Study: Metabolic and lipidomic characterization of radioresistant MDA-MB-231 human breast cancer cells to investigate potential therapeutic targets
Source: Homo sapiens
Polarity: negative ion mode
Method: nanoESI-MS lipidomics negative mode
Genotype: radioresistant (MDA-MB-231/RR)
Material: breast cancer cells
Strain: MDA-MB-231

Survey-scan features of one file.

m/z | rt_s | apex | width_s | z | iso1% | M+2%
861.6 | 56 | 3.0e3 | 6 | 1 | 88 | -
552.4 | 56 | 3.0e3 | 1 | - | - | -
600.0 | 56 | 5.3e3 | 5 | - | - | -
833.6 | 56 | 4.1e3 | 7 | - | - | -
593.1 | 56 | 3.9e3 | 7 | - | - | -
1037.5 | 56 | 3.4e3 | 7 | - | - | -
1037.4 | 56 | 3.2e3 | 3 | - | - | -
1068.5 | 56 | 4.9e3 | 9 | - | - | -
576.3 | 56 | 4.1e3 | 2 | - | - | -
1039.5 | 56 | 3.4e3 | 8 | - | - | -
1061.5 | 56 | 3.4e3 | 3 | - | - | -
592.9 | 56 | 3.1e3 | 6 | - | - | -
615.5 | 56 | 5.3e3 | 2 | - | - | -
1041.6 | 56 | 3.3e3 | 10 | - | - | -
1037.0 | 56 | 2.9e3 | 9 | - | - | -
806.8 | 56 | 6.1e3 | 11 | - | - | -
887.7 | 56 | 5.0e3 | 4 | - | - | -
750.5 | 56 | 4.1e3 | 5 | - | - | -
790.0 | 56 | 3.9e3 | 2 | - | - | -
510.2 | 56 | 3.7e3 | 5 | - | - | -
591.5 | 56 | 3.7e3 | 8 | - | - | -
775.5 | 56 | 3.3e3 | 7 | 1 | 76 | -
556.3 | 56 | 3.2e3 | 4 | - | - | -
654.3 | 56 | 3.0e3 | 3 | - | - | -
595.1 | 56 | 6.6e3 | 9 | - | - | -
785.0 | 56 | 5.3e3 | 2 | - | - | -
632.5 | 56 | 4.0e3 | 3 | - | - | -
597.5 | 56 | 3.9e3 | 4 | - | - | -
1088.2 | 56 | 3.3e3 | 9 | - | - | -
1095.7 | 56 | 3.2e3 | 1 | - | - | -
762.6 | 56 | 3.1e3 | 2 | 1 | 72 | -
637.0 | 56 | 3.0e3 | 8 | - | - | -
764.5 | 56 | 3.0e3 | 9 | - | - | -
533.2 | 56 | 2.9e3 | 6 | - | - | -
718.6 | 57 | 7.2e3 | 6 | - | - | -
508.8 | 57 | 4.5e3 | 5 | - | - | -
558.1 | 57 | 4.5e3 | 8 | - | - | -
1088.4 | 57 | 3.6e3 | 13 | 1 | 68 | -
640.3 | 57 | 3.5e3 | 1 | - | - | -
1060.5 | 57 | 3.3e3 | 13 | - | - | -
